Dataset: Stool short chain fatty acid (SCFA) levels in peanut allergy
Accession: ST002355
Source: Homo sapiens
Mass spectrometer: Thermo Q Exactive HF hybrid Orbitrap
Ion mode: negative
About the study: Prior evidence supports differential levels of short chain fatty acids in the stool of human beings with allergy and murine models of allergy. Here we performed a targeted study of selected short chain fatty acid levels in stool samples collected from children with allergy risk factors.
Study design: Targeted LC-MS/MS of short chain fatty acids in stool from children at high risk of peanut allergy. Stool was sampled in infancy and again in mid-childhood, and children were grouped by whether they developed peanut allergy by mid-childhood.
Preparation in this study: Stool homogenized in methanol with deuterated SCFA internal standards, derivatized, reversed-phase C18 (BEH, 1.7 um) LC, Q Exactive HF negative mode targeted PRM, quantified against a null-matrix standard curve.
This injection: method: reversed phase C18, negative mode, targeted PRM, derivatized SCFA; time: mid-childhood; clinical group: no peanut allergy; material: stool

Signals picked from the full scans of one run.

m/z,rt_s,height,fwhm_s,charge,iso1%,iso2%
159.8860,376,4.3e3,17,-,-,-
157.8716,376,8.7e3,2,-,-,-
309.8568,376,7.1e3,62,-,-,-
353.9591,376,2.6e4,3,-,-,-
235.9904,376,9.4e3,3,-,-,-
325.0558,376,9.0e3,2,-,-,-
174.9965,376,7.7e3,3,-,-,-
320.0640,376,7.6e3,3,-,-,-
249.0301,376,6.3e3,4,-,-,-
234.9342,376,5.1e3,45,-,-,-
218.9701,376,4.7e3,23,-,-,-
318.8752,376,3.9e3,12,-,-,-
160.9820,376,3.7e3,4,-,-,-
325.9068,377,4.1e3,5,-,-,-
291.1103,377,7.4e3,3,-,-,-
218.9342,377,4.0e3,13,-,-,-
255.8818,377,4.1e3,4,-,-,-
283.9296,378,4.0e3,4,-,-,-
348.0842,378,5.4e3,2,-,-,-
433.8372,378,4.5e3,6,-,-,-
216.0130,378,3.8e3,3,-,-,-
167.8360,379,1.1e4,58,-,-,-
302.0786,379,8.8e3,3,-,-,-
416.0719,379,5.9e3,3,-,-,-
390.9019,379,3.9e3,10,-,-,-
392.1081,379,7.1e3,4,-,-,-
377.8579,379,4.1e3,9,-,-,-
278.1149,379,2.0e4,3,-,-,-
323.1001,379,7.4e3,3,-,-,-
398.1346,380,2.5e4,3,1,14,-
437.0930,380,4.4e3,2,-,-,-
201.0765,380,4.3e3,3,-,-,-
289.8905,380,4.3e3,21,-,-,-
430.8631,380,3.7e3,2,-,-,-
235.9905,380,9.6e3,4,-,-,-
174.9965,380,7.5e3,4,-,-,-
249.0302,380,6.2e3,4,-,-,-
181.0159,380,5.6e3,4,-,-,-
401.0719,380,2.4e4,3,1,23,-
263.1502,380,8.1e3,41,-,-,-
365.8895,380,6.2e3,16,-,-,-
237.9076,380,5.1e3,4,-,-,-
284.9250,380,4.2e3,25,-,-,-
156.9868,380,4.0e3,17,-,-,-
374.1474,381,7.4e3,4,-,-,-
319.9839,381,4.3e3,2,-,-,-
348.9544,381,4.0e3,11,-,-,-
159.8686,381,3.9e3,8,-,-,-
287.9130,381,3.9e3,5,-,-,-
488.1406,381,5.6e3,4,-,-,-
160.8413,381,3.7e3,4,-,-,-
469.9135,381,5.6e3,59,-,-,-
189.8885,381,4.4e3,23,-,-,-
279.1101,382,1.3e4,3,-,-,-
267.8872,382,5.3e3,60,-,-,-
464.8791,382,4.6e3,21,-,-,-
395.9090,382,4.4e3,45,-,-,-
393.1034,382,1.1e4,3,-,-,-
321.9120,382,3.8e3,8,-,-,-
157.8716,382,8.9e3,7,-,-,-
356.8884,382,4.0e3,4,-,-,-
235.9903,383,9.2e3,3,-,-,-
181.0162,383,5.6e3,1,-,-,-
174.9965,383,7.4e3,3,-,-,-
157.8715,384,8.0e3,2,-,-,-
249.0302,384,5.9e3,3,-,-,-
227.0384,384,5.3e3,1,-,-,-
489.8716,384,4.7e3,4,-,-,-
298.9438,384,4.3e3,3,-,-,-
300.9194,384,4.1e3,3,-,-,-
244.9604,384,3.9e3,19,-,-,-
298.8876,384,3.9e3,6,-,-,-
274.9606,384,3.9e3,17,-,-,-
316.9063,384,9.0e3,60,-,-,-
316.8877,384,3.8e3,15,-,-,-
266.0786,384,1.2e4,3,-,-,-
166.9261,385,7.7e3,23,-,-,-
196.9215,385,7.5e3,62,-,-,-
402.8992,385,4.8e3,11,-,-,-
196.8943,385,4.1e3,4,-,-,-
204.9366,385,4.2e3,33,-,-,-
226.9001,385,4.6e3,3,-,-,-
237.9246,385,6.1e3,63,-,-,-
245.1031,385,4.3e3,15,-,-,-
355.8938,385,4.1e3,9,-,-,-
199.0972,386,8.2e3,48,-,-,-
249.0302,386,6.1e3,3,-,-,-
224.0676,386,3.9e3,3,-,-,-
235.9904,386,9.0e3,3,-,-,-
174.9965,386,6.8e3,3,-,-,-
181.0156,386,5.4e3,3,-,-,-
378.0560,386,5.2e3,7,-,-,-
319.9840,386,4.0e3,23,-,-,-
301.9185,386,1.4e4,66,-,-,-
255.8223,386,4.2e3,14,-,-,-
208.9606,386,4.1e3,24,-,-,-
324.9429,386,3.9e3,9,-,-,-
354.8962,386,3.7e3,5,-,-,-
171.8312,387,3.8e3,10,-,-,-
285.0805,387,9.9e3,15,-,-,-
298.9428,388,3.9e3,2,-,-,-
257.8194,388,3.9e3,27,-,-,-
363.8763,388,4.9e3,22,-,-,-
319.8880,388,4.3e3,11,-,-,-
197.0813,388,3.7e3,22,-,-,-
360.0454,388,1.5e4,3,-,-,-
222.9835,388,5.7e3,60,-,-,-
286.9701,388,3.9e3,4,-,-,-
180.8121,388,3.8e3,2,-,-,-
235.9906,388,9.1e3,3,-,-,-
174.9966,388,7.2e3,3,-,-,-
249.0299,388,6.5e3,7,-,-,-
207.9185,388,6.4e3,6,-,-,-
339.1004,388,4.5e3,37,-,-,-
356.8883,388,4.5e3,15,-,-,-
196.9465,389,1.6e4,18,-,-,-
257.9191,389,8.6e3,63,-,-,-
181.0157,389,5.8e3,6,-,-,-
196.8943,389,4.5e3,6,-,-,-
300.9195,389,4.2e3,4,-,-,-
341.9059,389,3.8e3,3,-,-,-
324.9429,390,3.8e3,18,-,-,-
237.9076,390,3.9e3,9,-,-,-
298.9434,390,3.8e3,6,-,-,-
298.8877,390,4.1e3,26,-,-,-
264.0630,390,5.3e3,3,-,-,-
303.1102,390,4.8e3,3,-,-,-
280.8986,390,4.3e3,8,-,-,-
246.1640,390,3.8e3,2,-,-,-
248.8912,391,6.3e3,11,-,-,-
387.1151,391,4.1e3,26,-,-,-
236.7589,391,4.2e3,7,-,-,-
213.9823,391,4.0e3,3,-,-,-
393.8498,391,4.1e3,3,-,-,-
236.9122,391,3.7e3,5,-,-,-
243.9562,392,4.2e3,12,-,-,-
170.8326,392,3.8e3,3,-,-,-
252.0990,392,9.4e3,3,-,-,-
391.0879,392,5.9e3,2,-,-,-
207.9185,392,5.4e3,4,-,-,-
332.9324,392,4.3e3,9,-,-,-
316.8750,392,4.2e3,11,-,-,-
315.8641,392,4.1e3,10,-,-,-
276.9224,392,4.1e3,2,-,-,-
364.8783,392,3.9e3,6,-,-,-
233.9103,392,3.9e3,2,-,-,-
366.0922,392,7.3e3,3,-,-,-
343.8939,392,4.7e3,53,-,-,-
257.1032,393,8.1e3,27,-,-,-
292.1137,393,6.5e3,4,-,-,-
194.9882,393,4.3e3,11,-,-,-
314.8743,393,3.7e3,4,-,-,-
301.9346,393,6.1e3,33,-,-,-
166.0138,393,4.6e3,15,-,-,-
206.0569,394,2.5e4,3,-,-,-
320.9040,394,7.2e3,55,-,-,-
261.8926,394,4.4e3,18,-,-,-
226.9004,394,4.1e3,7,-,-,-
266.0786,394,9.8e3,4,-,-,-
222.8991,394,5.4e3,25,-,-,-
159.8860,394,3.8e3,26,-,-,-
489.8716,394,3.8e3,20,-,-,-
420.8601,394,4.0e3,19,-,-,-
179.0344,394,8.0e3,3,-,-,-
336.0413,394,5.5e3,3,-,-,-
216.9187,395,4.7e3,19,-,-,-
172.9819,395,4.3e3,49,-,-,-
288.9535,395,4.9e3,56,-,-,-
236.9123,395,3.9e3,9,-,-,-
360.9747,395,3.8e3,7,-,-,-
157.8717,395,8.2e3,11,-,-,-
340.8866,395,4.5e3,12,-,-,-
248.9096,395,4.4e3,23,-,-,-
341.9061,395,3.8e3,13,-,-,-
235.9904,396,8.4e3,3,-,-,-
174.9966,396,6.8e3,3,-,-,-
249.0303,396,5.8e3,3,-,-,-
365.8896,396,4.3e3,2,-,-,-
255.8818,396,4.3e3,11,-,-,-
354.8971,396,4.2e3,5,-,-,-
250.0835,396,4.6e3,4,-,-,-
295.8820,396,5.1e3,56,-,-,-
227.0383,396,4.4e3,11,-,-,-
282.8838,396,3.8e3,5,-,-,-
201.9058,397,6.8e3,33,-,-,-
319.8881,397,4.8e3,5,-,-,-
402.8993,397,4.1e3,17,-,-,-
355.8938,397,4.0e3,16,-,-,-
352.0768,397,1.5e4,3,-,-,-
250.9648,397,1.2e4,61,-,-,-
248.8909,397,6.3e3,3,-,-,-
218.9343,398,3.8e3,8,-,-,-
337.1161,398,3.8e3,1,-,-,-
276.0630,398,6.6e3,2,-,-,-
207.0508,398,5.3e3,62,-,-,-
235.9904,398,8.9e3,4,-,-,-
296.8905,398,7.5e3,27,-,-,-
352.0711,398,6.0e3,3,-,-,-
181.0157,398,5.1e3,4,-,-,-
274.9606,398,3.9e3,3,-,-,-
